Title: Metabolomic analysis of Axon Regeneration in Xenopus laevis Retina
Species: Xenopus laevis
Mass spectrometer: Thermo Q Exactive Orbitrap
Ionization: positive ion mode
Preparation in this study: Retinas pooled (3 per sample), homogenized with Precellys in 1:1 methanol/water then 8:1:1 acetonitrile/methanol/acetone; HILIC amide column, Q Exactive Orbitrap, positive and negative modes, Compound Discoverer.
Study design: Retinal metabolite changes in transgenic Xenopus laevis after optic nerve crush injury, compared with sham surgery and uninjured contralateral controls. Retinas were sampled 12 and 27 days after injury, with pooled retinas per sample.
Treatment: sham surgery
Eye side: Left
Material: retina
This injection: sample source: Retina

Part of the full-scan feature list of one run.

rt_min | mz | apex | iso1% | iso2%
2.45 | 336.2361 | 2.3e5 | - | -
2.45 | 155.1175 | 2.1e5 | - | -
2.45 | 250.2006 | 2.1e5 | - | -
2.45 | 166.0719 | 2.1e5 | - | -
2.45 | 173.0780 | 2.0e5 | - | -
2.45 | 90.9770 | 2.0e5 | - | -
2.45 | 148.0964 | 1.6e5 | - | -
2.45 | 284.3193 | 1.6e5 | - | -
2.45 | 428.2571 | 1.6e5 | 31 | -
2.45 | 301.0742 | 1.5e5 | - | -
2.45 | 252.1434 | 1.4e5 | - | -
2.45 | 336.2733 | 1.4e5 | - | -
2.45 | 220.0897 | 1.4e5 | - | -
2.45 | 156.0417 | 1.4e5 | - | -
2.45 | 177.0654 | 1.3e5 | - | -
2.45 | 172.9793 | 1.3e5 | - | -
2.45 | 506.3230 | 1.2e5 | - | -
2.45 | 190.1069 | 1.2e5 | - | -
2.45 | 257.1779 | 1.1e5 | - | -
2.45 | 206.1018 | 1.1e5 | - | -
2.49 | 421.3159 | 2.3e5 | - | -
2.49 | 296.2423 | 2.0e5 | - | -
2.49 | 342.1008 | 1.6e5 | - | -
2.49 | 460.2677 | 1.5e5 | - | -
2.49 | 449.3471 | 1.4e5 | - | -
2.49 | 378.1969 | 1.3e5 | - | -
2.49 | 222.1693 | 1.2e5 | - | -
2.49 | 340.3564 | 1.2e5 | - | -
2.49 | 594.2958 | 1.1e5 | - | -
2.51 | 118.1226 | 1.3e6 | - | -
2.51 | 532.3827 | 1.3e6 | 30 | -
2.51 | 203.1749 | 1.2e6 | - | -
2.51 | 432.2790 | 1.2e6 | 20 | -
2.51 | 576.4087 | 1.2e6 | 39 | -
2.51 | 324.1501 | 1.2e6 | 24 | -
2.51 | 125.1072 | 1.1e6 | - | -
2.51 | 273.1664 | 1.1e6 | - | -
2.51 | 342.3355 | 1.1e6 | 23 | -
2.51 | 132.1017 | 1.1e6 | - | -
2.51 | 620.4349 | 1.1e6 | 25 | 5
2.51 | 100.1123 | 1.0e6 | 8 | -
2.51 | 87.0920 | 1.0e6 | - | -
2.51 | 205.0789 | 1.0e6 | 12 | -
2.51 | 217.1041 | 1.0e6 | - | -
2.51 | 228.2680 | 9.9e5 | 23 | -
2.51 | 414.3352 | 9.4e5 | 26 | -
2.51 | 488.3566 | 9.2e5 | 28 | -
2.51 | 349.1821 | 8.6e5 | 12 | -
2.51 | 141.1383 | 8.5e5 | - | -
2.51 | 610.3697 | 8.3e5 | 40 | 30
2.51 | 566.3438 | 8.1e5 | 23 | 28
2.51 | 318.2782 | 8.1e5 | 22 | -
2.51 | 314.3043 | 7.9e5 | 18 | -
2.51 | 409.1821 | 7.7e5 | 23 | -
2.51 | 476.3051 | 7.7e5 | 23 | -
2.51 | 365.1561 | 7.7e5 | 21 | -
2.51 | 118.0862 | 7.6e5 | - | -
2.51 | 348.3249 | 7.5e5 | 22 | -
2.51 | 368.3511 | 7.3e5 | 39 | -
2.51 | 654.3959 | 7.1e5 | 43 | 28
2.51 | 641.3643 | 7.1e5 | 36 | -
2.51 | 139.1226 | 7.0e5 | 4 | -
2.51 | 553.3120 | 7.0e5 | 31 | -
2.51 | 587.2729 | 6.9e5 | 22 | 24
2.51 | 522.3177 | 6.9e5 | 18 | 23
2.51 | 321.1300 | 6.7e5 | 11 | -
2.51 | 95.0606 | 6.6e5 | - | -
2.51 | 155.1441 | 6.6e5 | - | -
2.51 | 393.2080 | 6.5e5 | 22 | -
2.51 | 160.1328 | 6.5e5 | - | -
2.51 | 520.3313 | 6.3e5 | 23 | -
2.51 | 453.2082 | 6.1e5 | - | -
2.51 | 631.2990 | 6.0e5 | 38 | 29
2.51 | 368.4239 | 6.0e5 | 20 | -
2.51 | 312.2886 | 5.9e5 | 12 | -
2.51 | 698.4220 | 5.9e5 | 40 | 22
2.51 | 220.2053 | 5.9e5 | 15 | -
2.51 | 116.1070 | 5.8e5 | - | -
2.51 | 121.0162 | 5.8e5 | - | -
2.51 | 277.1132 | 5.8e5 | 24 | -
2.51 | 664.4610 | 5.7e5 | 37 | -
2.51 | 242.2834 | 5.7e5 | 18 | -
2.51 | 313.3202 | 5.5e5 | - | -
2.51 | 493.3121 | 5.3e5 | 29 | -
2.51 | 444.3306 | 5.3e5 | 22 | -
2.51 | 597.3379 | 5.2e5 | 47 | -
2.51 | 366.2910 | 5.2e5 | 30 | 19
2.51 | 296.2938 | 5.1e5 | - | -
2.51 | 277.1041 | 5.0e5 | - | -
2.51 | 119.1179 | 4.9e5 | - | -
2.51 | 685.3904 | 4.9e5 | 34 | -
2.51 | 81.0452 | 4.9e5 | - | -
2.51 | 708.4871 | 4.9e5 | 49 | -
2.51 | 111.0917 | 4.6e5 | - | -
2.51 | 270.2783 | 4.6e5 | 28 | 21
2.51 | 497.2344 | 4.6e5 | - | -
2.51 | 509.2860 | 4.5e5 | - | -
2.51 | 123.0790 | 4.5e5 | - | -
2.51 | 270.3146 | 4.5e5 | - | -
2.51 | 437.2344 | 4.5e5 | 22 | -
2.51 | 543.2471 | 4.3e5 | - | -
2.51 | 449.2858 | 4.3e5 | - | -
2.51 | 153.1382 | 4.2e5 | - | -
2.51 | 328.2319 | 4.2e5 | 18 | -
2.51 | 212.1487 | 4.2e5 | - | -
2.51 | 537.3380 | 4.1e5 | 16 | -
2.51 | 675.3252 | 4.1e5 | 45 | 31
2.51 | 374.3405 | 4.1e5 | 25 | -
2.51 | 132.0030 | 4.0e5 | - | -
2.51 | 144.9818 | 4.0e5 | - | -
2.51 | 331.2079 | 4.0e5 | - | -
2.51 | 340.3199 | 4.0e5 | - | -
2.51 | 272.2575 | 3.9e5 | - | -
2.51 | 564.3572 | 3.9e5 | 32 | -
2.51 | 527.2730 | 3.8e5 | 25 | 44
2.51 | 188.1640 | 3.7e5 | - | -
2.51 | 338.2598 | 3.7e5 | 21 | 26
2.51 | 285.2892 | 3.7e5 | 20 | -
2.51 | 719.3513 | 3.6e5 | - | -
2.51 | 180.0585 | 3.6e5 | - | -
2.51 | 133.0758 | 3.5e5 | - | -
2.51 | 91.0544 | 3.5e5 | - | -
2.51 | 312.3615 | 3.4e5 | 27 | -
2.51 | 182.1899 | 3.3e5 | - | -
2.51 | 121.9743 | 3.3e5 | - | -
2.51 | 127.1228 | 3.3e5 | - | -
2.51 | 581.3639 | 3.3e5 | 43 | -
2.51 | 340.3927 | 3.2e5 | - | -
2.51 | 271.2736 | 3.2e5 | 31 | -
2.51 | 106.0652 | 3.0e5 | - | -
2.51 | 239.1482 | 2.9e5 | - | -
2.51 | 150.1274 | 2.9e5 | - | -
2.51 | 196.2054 | 2.9e5 | - | -
2.51 | 541.2604 | 2.9e5 | - | -
2.51 | 608.3832 | 2.8e5 | 23 | -
2.51 | 478.2916 | 2.8e5 | 30 | 27
2.51 | 483.2467 | 2.8e5 | - | -
2.51 | 282.1901 | 2.8e5 | - | -
2.51 | 254.1895 | 2.8e5 | - | -
2.51 | 174.1484 | 2.8e5 | - | -
2.51 | 285.3271 | 2.7e5 | - | -
2.51 | 330.3144 | 2.7e5 | - | -
2.51 | 362.2465 | 2.7e5 | 24 | -
2.51 | 359.2214 | 2.6e5 | - | -
2.51 | 268.2109 | 2.6e5 | - | -
2.51 | 101.1075 | 2.6e5 | - | -
2.51 | 299.3049 | 2.6e5 | - | -
2.51 | 354.4082 | 2.5e5 | - | -
2.51 | 371.0911 | 2.5e5 | - | -
2.51 | 752.5134 | 2.5e5 | 51 | -
2.51 | 308.2422 | 2.4e5 | - | -
2.51 | 258.2783 | 2.4e5 | - | -
2.51 | 481.2604 | 2.4e5 | - | -
2.51 | 71.0820 | 2.3e5 | - | -
2.51 | 742.4479 | 2.3e5 | 60 | 47
2.51 | 129.1385 | 2.2e5 | - | -
2.51 | 387.0858 | 2.2e5 | - | -
2.51 | 232.2052 | 2.2e5 | - | -
2.51 | 356.3149 | 2.2e5 | - | -
2.51 | 763.3766 | 2.2e5 | - | -
2.51 | 279.0835 | 2.2e5 | - | -
2.51 | 786.4743 | 2.1e5 | - | -
2.51 | 114.1277 | 2.1e5 | - | -
2.51 | 499.2206 | 2.1e5 | - | -
2.51 | 599.3882 | 2.1e5 | - | -
2.51 | 81.9883 | 2.1e5 | - | -
2.51 | 302.2834 | 2.1e5 | - | -
2.51 | 136.1118 | 2.0e5 | - | -
2.51 | 472.3619 | 2.0e5 | - | -
2.51 | 94.0654 | 1.9e5 | - | -
2.51 | 228.2316 | 1.9e5 | - | -
2.51 | 615.3252 | 1.9e5 | - | -
2.51 | 400.3044 | 1.9e5 | - | -
2.51 | 571.2989 | 1.9e5 | - | -
2.51 | 158.1535 | 1.9e5 | - | -
2.51 | 115.1230 | 1.8e5 | - | -
2.51 | 390.3352 | 1.8e5 | - | -
2.51 | 376.3562 | 1.8e5 | - | -
2.51 | 146.9800 | 1.8e5 | - | -
2.51 | 729.4162 | 1.8e5 | - | -
2.51 | 465.2599 | 1.8e5 | - | -
2.51 | 438.3775 | 1.8e5 | - | -
2.51 | 370.3667 | 1.8e5 | - | -
2.51 | 242.2471 | 1.8e5 | - | -
2.51 | 97.0763 | 1.8e5 | - | -
2.51 | 393.2847 | 1.7e5 | - | -
2.51 | 416.2839 | 1.7e5 | - | -
2.51 | 328.3199 | 1.7e5 | - | -
2.51 | 773.4420 | 1.7e5 | - | -
2.51 | 240.9664 | 1.7e5 | - | -
2.51 | 200.2367 | 1.7e5 | - | -
2.51 | 272.2939 | 1.6e5 | - | -
2.51 | 342.2628 | 1.6e5 | - | -
2.51 | 482.4034 | 1.6e5 | - | -
2.51 | 140.0679 | 1.6e5 | - | -
2.51 | 202.1796 | 1.6e5 | - | -
2.51 | 374.2611 | 1.6e5 | - | -
2.51 | 108.0809 | 1.6e5 | - | -
2.51 | 155.1539 | 1.6e5 | - | -
2.51 | 495.0888 | 1.6e5 | - | -
2.51 | 172.1691 | 1.6e5 | - | -
2.51 | 585.2863 | 1.5e5 | - | -
2.51 | 425.2858 | 1.5e5 | - | -
2.51 | 148.1328 | 1.5e5 | - | -
2.51 | 625.3901 | 1.5e5 | 54 | -
2.51 | 703.3771 | 1.5e5 | - | -
2.51 | 669.4158 | 1.5e5 | - | -
2.51 | 389.2496 | 1.5e5 | - | -
2.51 | 372.0942 | 1.5e5 | - | -
2.51 | 244.1900 | 1.5e5 | - | -
2.51 | 525.2863 | 1.4e5 | - | -
2.51 | 696.4349 | 1.4e5 | - | -
2.51 | 276.2678 | 1.4e5 | - | -
2.51 | 479.0941 | 1.4e5 | - | -
2.51 | 193.1331 | 1.4e5 | - | -
2.51 | 391.1922 | 1.4e5 | - | -
2.51 | 176.1429 | 1.4e5 | - | -
2.51 | 254.2834 | 1.4e5 | - | -
2.51 | 405.0519 | 1.3e5 | - | -
2.51 | 659.3508 | 1.3e5 | - | -
2.51 | 71.0735 | 1.3e5 | - | -
2.51 | 416.3507 | 1.3e5 | - | -
2.51 | 796.5389 | 1.3e5 | 38 | -
2.51 | 186.1848 | 1.3e5 | - | -
2.51 | 434.2654 | 1.3e5 | - | -
2.51 | 244.2264 | 1.3e5 | - | -
2.51 | 405.2599 | 1.2e5 | - | -
2.51 | 277.0769 | 1.2e5 | - | -
2.51 | 283.1742 | 1.2e5 | - | -
2.51 | 572.3020 | 1.2e5 | - | -
2.51 | 713.4421 | 1.2e5 | - | -
2.51 | 169.1694 | 1.2e5 | - | -
2.51 | 483.1638 | 1.2e5 | - | -
2.51 | 280.1901 | 1.2e5 | - | -
2.51 | 526.4296 | 1.2e5 | - | -
2.51 | 212.2003 | 1.2e5 | - | -
2.51 | 90.0917 | 1.1e5 | - | -
2.51 | 91.0536 | 1.1e5 | - | -
2.51 | 652.4093 | 1.1e5 | - | -
2.51 | 286.3095 | 1.1e5 | - | -
2.51 | 830.4991 | 1.1e5 | - | -
2.51 | 334.2859 | 1.1e5 | - | -
2.51 | 286.2730 | 1.1e5 | - | -
2.52 | 310.2212 | 1.3e5 | - | -
2.61 | 95.0606 | 6.2e5 | - | -
2.61 | 87.1001 | 5.7e5 | - | -
2.61 | 87.0920 | 3.8e5 | - | -
2.61 | 365.1560 | 2.8e5 | - | -
2.61 | 597.3379 | 2.8e5 | 23 | -
2.61 | 103.0949 | 2.7e5 | - | -
2.61 | 106.0458 | 2.5e5 | - | -
2.61 | 641.3640 | 2.4e5 | 34 | -
2.61 | 553.3119 | 2.4e5 | - | -
2.61 | 121.0161 | 2.2e5 | - | -
2.61 | 453.2081 | 2.1e5 | - | -
2.61 | 340.3198 | 2.0e5 | - | -
2.61 | 284.3371 | 1.9e5 | - | -
2.61 | 631.2990 | 1.9e5 | - | -
2.61 | 587.2729 | 1.9e5 | 30 | -
2.61 | 675.3250 | 1.8e5 | - | -
2.61 | 146.0185 | 1.7e5 | - | -
2.61 | 497.2343 | 1.6e5 | - | -
2.61 | 543.2469 | 1.6e5 | - | -
2.61 | 685.3901 | 1.5e5 | - | -
2.61 | 81.9882 | 1.4e5 | - | -
2.61 | 121.9743 | 1.3e5 | - | -
2.61 | 509.2860 | 1.2e5 | - | -
2.61 | 729.4161 | 1.2e5 | - | -
2.61 | 144.9818 | 1.1e5 | - | -
2.66 | 284.3233 | 2.5e5 | - | -
2.66 | 836.5197 | 2.2e5 | 54 | -
2.72 | 132.0029 | 2.7e5 | - | -
2.72 | 321.1298 | 2.4e5 | - | -
2.72 | 146.0185 | 1.7e5 | - | -
2.72 | 168.1571 | 1.4e5 | - | -
2.72 | 343.3388 | 1.3e5 | - | -
2.77 | 79.9902 | 1.2e6 | - | -
2.77 | 178.0718 | 1.1e6 | - | -
2.77 | 284.3219 | 4.8e5 | - | -
2.77 | 414.3351 | 4.7e5 | - | -
2.77 | 205.0789 | 4.3e5 | - | -
2.77 | 87.0920 | 4.1e5 | - | -
2.77 | 301.3285 | 4.1e5 | - | -
2.77 | 200.0537 | 3.6e5 | - | -
2.77 | 312.3614 | 2.5e5 | - | -
2.77 | 285.3271 | 2.4e5 | - | -
2.77 | 374.3404 | 2.3e5 | - | -
2.77 | 553.3117 | 2.2e5 | - | -
2.77 | 306.3054 | 2.0e5 | - | -
2.77 | 180.0585 | 1.9e5 | - | -
2.77 | 838.5354 | 1.8e5 | - | -
2.77 | 388.2404 | 1.7e5 | - | -
2.77 | 316.3200 | 1.6e5 | - | -
2.77 | 104.1051 | 1.3e5 | - | -
2.77 | 158.1535 | 1.3e5 | - | -
2.77 | 272.2938 | 1.2e5 | - | -
2.77 | 599.3883 | 1.2e5 | - | -
2.77 | 581.3640 | 1.2e5 | - | -
2.77 | 349.3283 | 1.1e5 | - | -
2.77 | 284.3190 | 1.1e5 | - | -
2.82 | 212.1429 | 1.2e6 | 16 | -
2.82 | 175.0013 | 1.2e6 | - | -
2.82 | 125.1072 | 1.1e6 | 8 | -
2.82 | 282.3147 | 9.8e5 | 21 | 11
2.82 | 118.0863 | 9.1e5 | - | -
2.82 | 346.3093 | 9.0e5 | 30 | -
2.82 | 227.1537 | 8.0e5 | 18 | -
2.82 | 228.2680 | 8.0e5 | 20 | -
2.82 | 138.0489 | 7.9e5 | - | -
2.82 | 118.1227 | 7.6e5 | - | -
2.82 | 241.1692 | 7.4e5 | 17 | -
2.82 | 87.1002 | 7.1e5 | - | -
2.82 | 141.1383 | 7.1e5 | 8 | -
2.82 | 130.1589 | 7.1e5 | 10 | -
2.82 | 326.3770 | 6.9e5 | - | -
2.82 | 217.1042 | 6.8e5 | - | -
2.82 | 132.1017 | 6.8e5 | - | -
2.82 | 81.0452 | 6.5e5 | - | -
2.82 | 139.1227 | 6.2e5 | - | -
2.82 | 314.3042 | 6.1e5 | 19 | -
2.82 | 203.1750 | 5.9e5 | - | -
2.82 | 226.1584 | 5.8e5 | 14 | 25
2.82 | 95.0607 | 5.6e5 | - | -
2.82 | 318.2782 | 5.2e5 | 22 | -
2.82 | 313.3202 | 5.0e5 | 21 | -
2.82 | 271.2736 | 4.8e5 | 16 | -
2.82 | 342.3356 | 4.7e5 | - | -
2.82 | 361.3645 | 4.7e5 | - | -
2.82 | 124.0869 | 4.6e5 | - | -
2.82 | 218.1897 | 4.6e5 | 18 | -
2.82 | 348.3249 | 4.6e5 | - | -
2.82 | 236.1501 | 4.5e5 | - | -
2.82 | 103.0949 | 4.5e5 | - | -
2.82 | 273.1663 | 4.3e5 | - | -
2.82 | 195.0985 | 4.3e5 | - | -
2.82 | 111.0918 | 4.3e5 | - | -
2.82 | 155.1442 | 4.3e5 | - | -
2.82 | 123.0790 | 4.2e5 | - | -
2.82 | 285.2892 | 4.2e5 | 15 | -
2.82 | 299.3049 | 4.1e5 | 20 | -
2.82 | 183.1852 | 4.0e5 | 21 | -
2.82 | 102.1279 | 3.9e5 | - | -
2.82 | 116.1071 | 3.8e5 | - | -
2.82 | 195.1487 | 3.7e5 | - | -
2.82 | 69.0453 | 3.6e5 | - | -
2.82 | 119.1179 | 3.6e5 | - | -
2.82 | 210.1346 | 3.6e5 | - | -
2.82 | 206.1898 | 3.5e5 | - | -
2.82 | 212.1486 | 3.5e5 | - | -
2.82 | 366.2910 | 3.5e5 | - | -
2.82 | 242.2835 | 3.5e5 | - | -
2.82 | 127.1229 | 3.3e5 | - | -
2.82 | 312.2886 | 3.3e5 | - | -
2.82 | 286.3096 | 3.2e5 | - | -
2.82 | 258.2783 | 3.1e5 | - | -
2.82 | 195.1223 | 3.1e5 | - | -
2.82 | 160.1329 | 3.1e5 | - | -
2.82 | 270.2783 | 3.0e5 | - | -
2.82 | 368.3511 | 3.0e5 | 28 | -
2.82 | 272.2575 | 2.9e5 | - | -
2.82 | 240.1798 | 2.9e5 | - | -
2.82 | 288.2887 | 2.9e5 | 20 | -
2.82 | 296.2939 | 2.9e5 | - | -
2.82 | 270.3146 | 2.8e5 | - | -
2.82 | 338.2596 | 2.7e5 | 30 | -
2.82 | 215.1250 | 2.7e5 | - | -
2.82 | 192.1742 | 2.7e5 | - | -
2.82 | 340.3201 | 2.6e5 | - | -
2.82 | 208.1174 | 2.5e5 | - | -
2.82 | 268.1688 | 2.4e5 | - | -
2.82 | 97.0763 | 2.3e5 | - | -
2.82 | 91.0545 | 2.2e5 | - | -
2.82 | 251.1847 | 2.2e5 | - | -
2.82 | 204.1741 | 2.2e5 | - | -
2.82 | 144.9818 | 2.2e5 | - | -
2.82 | 155.1175 | 2.2e5 | - | -
2.82 | 308.2422 | 2.1e5 | - | -
2.82 | 138.0425 | 2.1e5 | - | -
2.82 | 150.1274 | 2.1e5 | - | -
2.82 | 198.0973 | 2.1e5 | - | -
2.82 | 90.9770 | 2.1e5 | - | -
2.82 | 133.0759 | 2.1e5 | - | -
2.82 | 277.1042 | 2.1e5 | - | -
2.82 | 153.1382 | 1.9e5 | - | -
2.82 | 190.0857 | 1.9e5 | - | -
2.82 | 101.1076 | 1.9e5 | - | -
2.82 | 114.1278 | 1.8e5 | - | -
2.82 | 197.2007 | 1.8e5 | - | -
2.82 | 193.1332 | 1.7e5 | - | -
2.82 | 173.0780 | 1.7e5 | - | -
2.82 | 156.0418 | 1.6e5 | - | -
2.82 | 270.1842 | 1.6e5 | - | -
2.82 | 252.1739 | 1.5e5 | - | -
2.82 | 106.0458 | 1.5e5 | - | -
2.82 | 273.0835 | 1.5e5 | - | -
2.82 | 106.0653 | 1.5e5 | - | -
2.82 | 254.1531 | 1.5e5 | - | -
2.82 | 296.2423 | 1.5e5 | - | -
2.82 | 129.1385 | 1.5e5 | - | -
2.82 | 82.0530 | 1.5e5 | - | -
